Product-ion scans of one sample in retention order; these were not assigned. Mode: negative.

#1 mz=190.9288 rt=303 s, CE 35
146.8361:100

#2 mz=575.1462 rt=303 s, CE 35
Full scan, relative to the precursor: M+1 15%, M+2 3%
528.7562:100 531.3055:90 484.8430:41 530.0818:37 485.9463:34 500.8452:25 501.6061:24 547.5969:19 508.3798:16 396.8910:16

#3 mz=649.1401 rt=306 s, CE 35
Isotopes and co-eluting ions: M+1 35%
605.1237:100 603.0518:26 626.0621:20 574.6564:20 603.6580:17 621.5965:15 579.4048:10 631.5894:8 558.8182:8 571.7998:6

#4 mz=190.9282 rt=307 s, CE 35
146.9079:100

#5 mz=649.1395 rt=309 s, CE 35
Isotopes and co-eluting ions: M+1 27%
605.2655:100 612.2330:14 602.6328:8 589.0974:6 630.9984:6 626.9487:5 626.1818:4 558.8568:3 616.6092:3 607.4998:3

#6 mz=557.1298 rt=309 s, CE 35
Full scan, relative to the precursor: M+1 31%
513.1597:100

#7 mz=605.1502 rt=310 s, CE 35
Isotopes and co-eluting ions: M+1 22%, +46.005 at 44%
269.0011:100 563.3010:75 545.2219:31 473.2920:28 455.1024:6 583.8011:4 582.4486:4 558.7407:3 443.4166:3 560.8172:3

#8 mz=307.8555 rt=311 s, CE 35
263.7992:100 217.8834:2 261.1188:2

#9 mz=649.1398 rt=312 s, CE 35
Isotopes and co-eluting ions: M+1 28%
605.2729:100 607.3116:9 583.3072:8 602.8986:6 626.0614:4 269.1910:4 473.2559:4 617.8151:3 594.1440:2

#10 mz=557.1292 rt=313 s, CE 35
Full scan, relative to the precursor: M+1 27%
513.1687:100 471.1915:4 528.9938:2 227.0311:2 538.9228:2

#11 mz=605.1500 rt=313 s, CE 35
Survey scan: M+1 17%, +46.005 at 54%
269.0459:100 563.2924:54 473.3354:26 545.2250:20 455.2469:8 561.5108:4 443.3122:4 548.0091:2

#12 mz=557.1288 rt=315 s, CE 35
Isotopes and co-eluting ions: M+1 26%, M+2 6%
513.2003:100 471.3359:4 422.9202:3

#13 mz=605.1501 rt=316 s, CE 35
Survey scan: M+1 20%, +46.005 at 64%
269.1462:100 563.3019:56 545.2437:34 473.2668:27 311.0074:5 443.3630:4 558.7147:3 560.6912:3 471.0973:2

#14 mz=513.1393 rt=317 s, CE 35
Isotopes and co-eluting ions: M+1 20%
349.2316:100 469.0963:35 163.0106:31 466.7003:17 289.1872:6 385.0474:6 494.6794:5 485.0562:5 469.8163:5 450.8162:4

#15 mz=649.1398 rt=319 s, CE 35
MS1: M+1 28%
606.2780:100 605.2784:18 603.9164:14 640.8394:9 576.8746:7 631.4177:7 460.1851:7 618.8238:6 620.8764:6 461.7026:5

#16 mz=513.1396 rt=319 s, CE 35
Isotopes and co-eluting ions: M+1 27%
349.1567:100 163.0044:16 468.8687:12 423.7755:9 495.8029:5 394.9304:3 455.1493:3 215.1928:3 341.0839:2

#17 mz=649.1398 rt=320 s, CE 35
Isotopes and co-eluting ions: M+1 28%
607.2934:100 560.7844:43 506.8461:33 343.2263:22 632.9760:21 579.8242:18 490.7651:14 608.1609:12 604.6725:12 550.3622:10

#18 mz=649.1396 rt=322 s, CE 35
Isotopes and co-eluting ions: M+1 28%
606.2589:100 631.9460:36 604.0927:33 627.3862:33 640.7835:16 533.0779:16 628.1443:13 575.8196:12 504.2287:8 440.9053:6

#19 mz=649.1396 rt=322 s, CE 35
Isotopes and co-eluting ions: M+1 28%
607.2744:100 604.7753:65 407.9937:41 619.0892:39 614.8042:33 623.2532:27 589.7332:21 632.2120:18 437.9602:15 300.1856:12

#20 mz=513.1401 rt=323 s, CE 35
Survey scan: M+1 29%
349.1501:100 163.0453:55 469.0352:52 425.0984:13 304.8462:13 494.8549:12 467.1057:12 424.0031:11 490.3145:7 409.4019:6

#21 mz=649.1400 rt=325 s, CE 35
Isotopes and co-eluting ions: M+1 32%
606.4363:100 605.6462:63 632.5585:12 604.1776:11 627.2034:11 504.7267:7 578.0454:4 559.7322:4 590.0886:4 560.5148:3

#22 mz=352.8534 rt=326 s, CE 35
262.8510:100 307.0112:16 308.9515:10 264.9691:6 308.0959:4 191.0568:3 322.3701:2 280.8002:2

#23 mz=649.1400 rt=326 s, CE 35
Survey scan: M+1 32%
607.2796:100 605.0235:42 419.0660:22 522.2663:20 627.6913:12 502.9507:12 560.8673:7 559.1011:6 501.0143:6 632.6331:5

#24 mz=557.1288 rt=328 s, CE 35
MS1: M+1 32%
514.1584:100 350.1748:7 511.8610:2

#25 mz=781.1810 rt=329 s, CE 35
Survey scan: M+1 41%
737.3527:100 721.2720:11 748.5336:3 691.7300:3 714.2206:3 734.8002:2

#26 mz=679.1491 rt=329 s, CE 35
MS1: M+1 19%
635.2205:100 466.6783:6 633.2721:5 595.1522:4 642.8426:3 589.5573:3 657.3013:3 593.5077:2

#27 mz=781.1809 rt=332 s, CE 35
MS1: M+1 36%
737.2702:100 635.7653:3 734.3148:3 722.8829:2

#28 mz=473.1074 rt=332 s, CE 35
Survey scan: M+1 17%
269.0818:100 268.0536:30 413.3331:8 311.1104:7 454.8627:6 270.0569:5 426.9803:5 367.9378:3 248.2514:2 283.2574:2

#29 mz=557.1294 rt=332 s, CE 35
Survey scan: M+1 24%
514.1804:100 513.0630:9 511.6835:5 477.7655:4 505.3701:3 349.2166:2 496.7307:2

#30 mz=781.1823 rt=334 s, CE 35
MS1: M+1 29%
737.2946:100 703.1764:5 758.0748:4 708.3428:4 673.0791:3 720.5844:3 690.8039:2 762.7448:2

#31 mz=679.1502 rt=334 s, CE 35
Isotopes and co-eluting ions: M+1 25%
635.3301:100 661.5455:7 660.4238:5 656.0513:3 633.4542:3 604.6917:3 614.6454:3 541.5143:3 562.9813:2 650.8286:2

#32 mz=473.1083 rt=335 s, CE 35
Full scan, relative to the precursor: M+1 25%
269.0442:100 268.1259:36 270.0147:10 413.1963:8 426.9652:6 283.2996:4 464.5166:4 341.0587:2 382.7896:2

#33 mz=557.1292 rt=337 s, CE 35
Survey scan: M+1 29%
514.1225:100 511.9254:7

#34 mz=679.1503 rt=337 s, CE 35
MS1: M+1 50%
635.2055:100 669.5759:14 632.8082:12 655.6299:11 660.7095:11 586.8344:5 656.2573:4 633.7563:2

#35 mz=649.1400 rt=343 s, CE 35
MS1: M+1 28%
605.2481:100 589.1708:4 605.8630:3 627.1425:2

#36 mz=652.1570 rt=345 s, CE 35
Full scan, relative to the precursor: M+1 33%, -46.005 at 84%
605.9210:100 628.4988:42 631.1580:31 578.8784:30 608.4722:25 606.8762:21 634.0567:18 643.2803:18 623.6443:15 546.9780:9

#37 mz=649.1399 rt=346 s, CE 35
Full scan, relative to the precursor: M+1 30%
605.2672:100 606.0596:2

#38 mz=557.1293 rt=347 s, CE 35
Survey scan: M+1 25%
513.2676:100 471.1441:3 349.1592:3 510.8090:2

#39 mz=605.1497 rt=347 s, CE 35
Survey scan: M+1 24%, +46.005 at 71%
269.0847:100 563.2320:52 473.2307:36 545.2280:20 443.2138:6 311.1194:4

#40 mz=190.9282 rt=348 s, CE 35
146.8347:100

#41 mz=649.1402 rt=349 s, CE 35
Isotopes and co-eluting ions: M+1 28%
605.3239:100 604.6760:4

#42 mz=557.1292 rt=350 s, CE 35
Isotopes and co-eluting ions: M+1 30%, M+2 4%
513.1295:100 349.1577:4 471.2665:4

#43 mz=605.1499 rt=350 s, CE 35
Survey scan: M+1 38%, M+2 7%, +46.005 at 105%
269.0518:100 563.3449:59 545.2484:34 473.2266:28 311.2232:6 443.2124:4 269.9524:2 401.1411:2 455.3879:2

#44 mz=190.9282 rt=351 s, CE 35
146.8227:100

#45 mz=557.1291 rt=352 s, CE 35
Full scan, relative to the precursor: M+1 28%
513.1854:100 471.1415:4

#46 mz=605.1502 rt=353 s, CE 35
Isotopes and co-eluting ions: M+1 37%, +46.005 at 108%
269.1106:100 563.2260:56 473.2526:26 545.2039:25 443.1777:5 311.0655:5

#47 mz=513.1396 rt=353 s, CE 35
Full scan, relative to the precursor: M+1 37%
349.2020:100 469.2550:65 163.0578:60 495.0235:16 424.8932:7 471.3693:6 229.1176:4 467.2215:3 419.6823:3 325.1035:2

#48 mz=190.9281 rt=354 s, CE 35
146.8934:100

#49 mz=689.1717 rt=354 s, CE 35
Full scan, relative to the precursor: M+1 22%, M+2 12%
645.3445:100 471.2526:60 601.5114:40 513.0809:39 650.5540:34 642.5583:33 539.0395:28 670.9990:19 556.9924:17 375.0817:10

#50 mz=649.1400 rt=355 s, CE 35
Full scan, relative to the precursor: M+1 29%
607.2220:100 606.1440:76 605.1308:44 470.1958:42 504.6750:23 574.7834:19 624.6744:13 280.9695:12 628.3307:12 461.3640:11

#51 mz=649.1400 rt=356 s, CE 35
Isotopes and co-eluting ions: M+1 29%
606.2181:100 605.0471:13 558.3128:6 603.8091:5 619.0540:5 504.5445:5 487.9816:4 514.4421:3 575.9648:3 542.1309:2

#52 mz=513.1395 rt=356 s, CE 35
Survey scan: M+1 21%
349.2040:100 163.0657:39 469.2112:22 422.7625:5 424.7802:4 366.7133:4

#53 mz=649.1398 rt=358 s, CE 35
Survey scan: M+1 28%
607.3599:100 604.8294:84 560.4180:46 606.3983:34 628.2833:18 550.0164:15 609.9222:13 343.1761:11 591.2365:9 285.3068:8

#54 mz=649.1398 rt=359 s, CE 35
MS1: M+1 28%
606.3397:100 605.5908:14 590.6412:3 583.1419:3 626.9862:3 576.7127:3 603.7285:2 269.7251:2

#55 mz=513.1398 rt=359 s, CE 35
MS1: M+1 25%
349.1876:100 163.0482:49 469.2988:22 424.7839:14 468.1032:5 406.7678:4 394.4341:3 397.0902:3 444.8618:2

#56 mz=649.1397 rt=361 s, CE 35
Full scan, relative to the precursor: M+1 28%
606.3582:100 604.3629:14 618.3326:8 605.4079:6 432.1310:6 631.9332:4 476.6956:2

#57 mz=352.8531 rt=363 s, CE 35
262.8848:100 264.9890:15 306.9601:14 308.8852:13 218.8747:9 190.9757:8 308.1400:4 334.7702:3 146.8659:2

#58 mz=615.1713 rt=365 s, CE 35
471.2999:100 469.1448:79 427.3640:60 571.4261:57 513.4772:39 591.8336:32 451.1413:28 525.8224:28 553.0809:27 467.0180:21

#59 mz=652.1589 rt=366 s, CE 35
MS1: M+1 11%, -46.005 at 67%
505.9988:100 629.6157:69 607.4230:56 608.2790:55 578.8088:48 605.9749:47 586.6722:46 634.2302:34 316.2178:33 562.7679:26

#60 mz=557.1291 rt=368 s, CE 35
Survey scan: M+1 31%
514.1972:100 511.8638:5 469.7924:3 513.1068:3 472.8914:2

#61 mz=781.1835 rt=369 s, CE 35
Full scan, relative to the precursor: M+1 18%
737.3682:100 621.0547:4 703.0596:3 746.4444:2 719.0735:2

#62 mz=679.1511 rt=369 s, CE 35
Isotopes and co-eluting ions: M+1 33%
635.2162:100 605.5468:9 633.3697:5 606.1710:5 588.9265:4 543.0115:3 632.7591:3 637.2717:3

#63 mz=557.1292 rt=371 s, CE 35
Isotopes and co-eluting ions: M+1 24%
514.1812:100 472.2205:6 539.8986:6 512.7698:3 326.0071:3

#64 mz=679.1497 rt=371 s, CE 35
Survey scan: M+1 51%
635.3200:100 633.4365:7 647.4493:6 611.9756:3 636.2473:3 563.6158:2

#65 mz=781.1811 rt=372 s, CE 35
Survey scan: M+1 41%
737.2209:100 739.5530:4 634.8044:3 702.8422:3 696.7067:2 737.8547:2

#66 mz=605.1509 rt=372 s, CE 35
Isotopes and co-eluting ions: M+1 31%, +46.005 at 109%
269.0573:100 270.0561:38 564.3196:34 563.3802:32 545.1355:28 473.2811:25 546.2983:20 474.0904:18 311.1166:8 455.8504:7

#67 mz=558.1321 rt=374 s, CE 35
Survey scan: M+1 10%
514.2236:100 513.5344:6 511.9909:5 539.6180:3 164.0222:3 496.1075:2 532.8771:2

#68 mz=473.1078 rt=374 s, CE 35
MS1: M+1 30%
269.0444:100 268.0826:26 413.2914:8 270.1118:6 426.9362:4 454.8085:4 311.2562:4

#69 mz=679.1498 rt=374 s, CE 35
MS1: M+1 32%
635.2410:100 655.6927:6 633.1451:5

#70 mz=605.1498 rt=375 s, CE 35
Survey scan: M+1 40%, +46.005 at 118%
269.1388:100 563.2440:50 473.2389:31 545.2543:19 564.3853:18 270.0532:18 474.1275:13 546.3173:9 443.2612:5 311.0352:5

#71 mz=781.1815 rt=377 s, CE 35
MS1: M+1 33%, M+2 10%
737.4061:100 735.9985:5 734.7394:4 715.4373:3 693.2838:3

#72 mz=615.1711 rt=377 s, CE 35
471.2138:100 469.1757:73 427.2274:36 469.9817:26 306.9872:25 509.3572:19 592.7888:19 525.4557:18 569.1057:18 325.1443:10

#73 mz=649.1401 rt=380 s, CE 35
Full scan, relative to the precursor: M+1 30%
605.2214:100 625.5634:3 602.7603:3

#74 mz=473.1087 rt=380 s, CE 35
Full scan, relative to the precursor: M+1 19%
269.1074:100 268.0344:61 270.2382:15 413.2219:12 311.2056:8 427.9483:6 341.1626:5 426.8562:5 307.9619:3 293.1409:3

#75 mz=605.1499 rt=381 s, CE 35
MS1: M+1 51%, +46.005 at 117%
269.0736:100 563.3984:51 270.0463:50 473.1942:31 545.2268:28 546.3002:25 564.3773:25 474.1499:20 515.7850:6 311.2662:4

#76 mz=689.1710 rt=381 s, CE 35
645.0826:100 539.1664:43 642.8500:38 471.1283:36 495.2348:33 666.6301:14 600.8749:12 349.3154:9 605.1747:9 643.7137:9

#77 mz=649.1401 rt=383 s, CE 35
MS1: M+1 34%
605.2726:100 431.3882:3 269.0488:2

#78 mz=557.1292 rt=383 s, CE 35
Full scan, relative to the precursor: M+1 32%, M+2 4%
513.2415:100 471.2826:4

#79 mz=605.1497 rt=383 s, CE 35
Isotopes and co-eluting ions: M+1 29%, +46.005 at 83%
269.0806:100 563.2962:59 473.1578:31 545.2689:30 311.1578:8 455.3502:5 443.1174:4

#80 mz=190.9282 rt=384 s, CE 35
146.8420:100

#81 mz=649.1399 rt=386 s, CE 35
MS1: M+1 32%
605.2292:100 602.7448:3 586.9974:3 589.3297:2

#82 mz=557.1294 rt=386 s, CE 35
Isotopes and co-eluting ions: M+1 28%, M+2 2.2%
513.1199:100 471.2860:3

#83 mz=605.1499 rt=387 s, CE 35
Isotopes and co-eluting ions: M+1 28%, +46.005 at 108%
269.1315:100 563.3133:63 545.2927:30 473.3154:26 311.0661:5 443.2137:4 587.3727:2 558.7767:2

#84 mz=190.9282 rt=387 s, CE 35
146.8629:100

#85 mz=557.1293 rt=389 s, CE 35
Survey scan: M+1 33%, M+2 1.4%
513.2391:100 471.1593:3

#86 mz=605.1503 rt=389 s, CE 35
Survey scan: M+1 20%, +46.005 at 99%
269.0960:100 563.2183:57 473.1952:33 545.3243:30 443.1064:8 311.0663:6 455.2017:3

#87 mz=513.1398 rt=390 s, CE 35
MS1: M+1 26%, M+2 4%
349.2156:100 469.2164:32 163.0761:28 490.9973:5 424.8182:4 325.3095:4 228.7802:3 483.5350:3 467.0213:3 470.0178:2

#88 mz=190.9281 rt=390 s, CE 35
146.8299:100

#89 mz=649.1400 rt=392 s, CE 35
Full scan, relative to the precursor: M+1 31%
607.2825:100 605.1173:48 606.0132:19 628.9077:18 560.7224:11 563.0043:9 631.0097:7 614.6990:7 314.9240:6 636.6534:6

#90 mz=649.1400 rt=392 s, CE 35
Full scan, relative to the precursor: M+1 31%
606.4214:100 605.4131:15 559.6663:10 575.8653:8 640.8688:6 603.8565:5 614.3690:5 430.9517:4 631.6706:4 628.3617:4

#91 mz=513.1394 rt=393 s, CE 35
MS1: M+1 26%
349.2171:100 469.2614:48 163.0113:43 467.0104:12 494.9771:5 491.3208:3 186.9817:3 229.2741:3 367.1393:3 438.7562:2

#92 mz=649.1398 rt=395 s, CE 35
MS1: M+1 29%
607.1138:100 605.2344:86 607.8318:41 629.1863:38 576.8748:23 633.7585:18 604.6038:18 475.4241:12 605.8563:11 591.5379:9

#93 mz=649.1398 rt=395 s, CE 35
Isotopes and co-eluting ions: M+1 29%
606.3651:100 590.4051:17 605.7256:12 542.3442:11 603.9529:10 572.2219:8 270.2914:4 514.3240:4 431.1097:4 500.3611:3

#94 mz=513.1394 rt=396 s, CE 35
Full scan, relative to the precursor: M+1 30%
349.2051:100 469.1703:52 163.0577:37 424.8724:9 145.0355:6 467.5290:5 364.4349:4 485.2224:4 185.0438:3 466.7237:3

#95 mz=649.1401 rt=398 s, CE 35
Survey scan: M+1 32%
607.2220:100 604.6967:19 620.7932:19 582.7769:18 504.9873:12 269.0997:9 591.1729:6 605.3168:6 627.6151:5 609.2537:5

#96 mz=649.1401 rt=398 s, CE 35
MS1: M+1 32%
606.2956:100 603.7657:16 605.0608:14 621.1102:9 617.7902:9 590.1386:7 632.2420:7 619.1601:7 587.4399:6 559.9432:5

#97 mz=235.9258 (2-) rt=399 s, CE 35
145.8447:100 191.9980:17 191.3298:8

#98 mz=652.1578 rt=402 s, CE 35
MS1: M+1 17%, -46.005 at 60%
606.1180:100 609.3627:89 608.6453:85 623.0604:44 624.2184:44 578.9669:35 628.2972:34 420.7598:29 633.8316:29 634.6183:27

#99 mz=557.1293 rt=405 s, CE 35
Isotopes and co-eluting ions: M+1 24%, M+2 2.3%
514.2159:100 512.9754:15 467.8434:5 468.8750:4 534.8867:4 539.9250:4 549.1296:3 255.2712:3 515.1058:3 541.1309:3

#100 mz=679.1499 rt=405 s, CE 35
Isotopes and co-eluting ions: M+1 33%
635.3029:100 563.1074:9 655.8804:7 657.5396:7 646.9360:6 633.1608:6 269.1553:6 660.7128:4 610.9507:4 656.5511:3

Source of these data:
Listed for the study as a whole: Petroselinum crispum, blank sample
Acquired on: LTQ-FT (Thermo Fisher Scientific)
This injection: tissue: shoot; cultivar: Paramount; treatment: cultivation shelf grown, 34S labeled
Title: LC-MS analysis of parsley
Repository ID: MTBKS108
